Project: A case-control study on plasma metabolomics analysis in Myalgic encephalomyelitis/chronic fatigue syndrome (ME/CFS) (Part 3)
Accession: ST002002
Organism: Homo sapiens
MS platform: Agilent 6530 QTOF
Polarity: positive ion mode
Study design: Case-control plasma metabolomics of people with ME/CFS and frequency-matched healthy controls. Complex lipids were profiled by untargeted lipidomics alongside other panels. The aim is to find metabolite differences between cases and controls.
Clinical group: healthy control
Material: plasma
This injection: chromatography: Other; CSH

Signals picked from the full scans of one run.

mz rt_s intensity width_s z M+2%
480.395 348 2.9e3 14 - -
390.280 348 2.4e3 15 - -
532.437 349 4.4e3 4 1 -
613.478 349 2.8e3 9 - -
435.322 349 4.1e3 6 - -
206.086 349 2.7e3 4 - -
323.196 349 2.6e3 3 - -
152.047 349 2.4e3 8 - -
267.254 350 6.4e3 8 - -
138.125 350 4.0e3 33 - -
435.317 350 3.4e3 3 - -
798.645 350 9.1e3 5 - -
914.610 350 6.8e3 5 1 -
195.121 350 5.9e3 3 - -
242.122 350 5.3e3 6 - -
440.215 350 3.4e3 5 - -
602.519 350 3.3e3 5 1 -
138.906 350 3.3e3 23 - -
254.241 350 3.0e3 9 - -
862.636 350 2.9e3 3 1 -
162.122 350 2.5e3 3 - -
238.209 350 2.4e3 7 - -
638.652 351 1.1e4 5 - -
199.173 351 3.1e3 10 - -
918.575 351 2.9e3 6 - -
242.119 352 3.5e3 6 - -
151.097 352 2.9e3 17 - -
521.889 352 2.4e3 9 - -
1598.201 352 2.4e3 4 1 -
937.482 352 5.9e3 5 1 92
1624.223 352 5.6e3 3 1 63
639.656 352 5.5e3 4 - -
816.610 352 5.0e3 5 - -
338.089 352 3.0e3 4 - -
219.207 352 2.6e3 6 - -
822.631 353 9.4e3 7 1 -
777.567 353 7.6e3 6 - -
300.146 353 6.1e3 22 - -
1314.426 353 5.6e3 5 1 99
136.064 353 3.0e3 3 - -
540.532 353 2.9e3 7 - -
802.620 353 2.6e3 4 - -
592.950 353 2.5e3 4 - -
892.559 353 6.6e3 7 - -
676.582 353 6.6e3 4 - -
242.223 353 3.4e3 6 - -
894.555 353 3.3e3 6 1 -
748.035 353 3.2e3 10 - -
426.202 353 2.5e3 5 - -
690.600 354 5.4e3 4 1 -
636.541 354 4.8e3 3 - -
914.619 354 2.4e3 3 - -
560.943 354 2.4e3 6 - -
675.566 354 2.3e3 2 - -
798.640 355 4.3e3 2 - -
825.617 355 2.7e3 6 - -
848.504 355 1.0e4 5 1 -
791.548 355 6.2e3 5 - -
732.494 355 5.1e3 4 1 -
1348.879 355 4.0e3 5 - -
677.588 355 4.0e3 3 - -
206.092 355 3.3e3 3 - -
639.496 356 8.9e3 6 - -
535.911 356 4.5e3 58 - -
783.509 356 4.5e3 4 - -
178.119 356 3.7e3 6 - -
818.568 356 3.3e3 2 - -
750.034 356 3.0e3 5 - -
1347.879 356 2.6e3 5 - -
1301.934 356 2.4e3 2 1 -
269.249 356 2.4e3 3 - -
701.411 356 2.3e3 4 - -
792.597 356 8.5e3 6 1 -
824.618 356 4.3e3 7 - -
808.587 356 2.6e3 2 - -
731.491 357 7.3e3 5 - -
1236.962 357 4.7e3 4 1 37
1214.977 358 1.1e4 4 1 40
748.612 358 5.2e3 5 - -
890.608 358 2.9e3 6 - -
272.263 358 2.3e3 3 - -
302.144 358 3.2e3 18 - -
748.043 358 2.9e3 8 - -
1126.037 359 4.4e3 4 1 34
610.585 359 4.3e3 7 - -
611.589 359 3.8e3 7 - -
166.100 359 3.1e3 8 - -
276.197 359 2.7e3 10 - -
390.284 359 2.5e3 19 - -
200.074 359 3.9e3 50 - -
625.622 359 3.7e3 5 1 -
219.205 359 2.9e3 3 - -
352.252 359 2.8e3 6 - -
151.096 360 2.6e3 15 - -
352.105 360 2.3e3 7 - -
798.631 361 9.6e3 10 1 -
800.617 362 1.1e4 7 1 18
230.140 362 4.8e3 29 - -
435.320 362 4.2e3 23 - -
258.098 362 3.8e3 12 - -
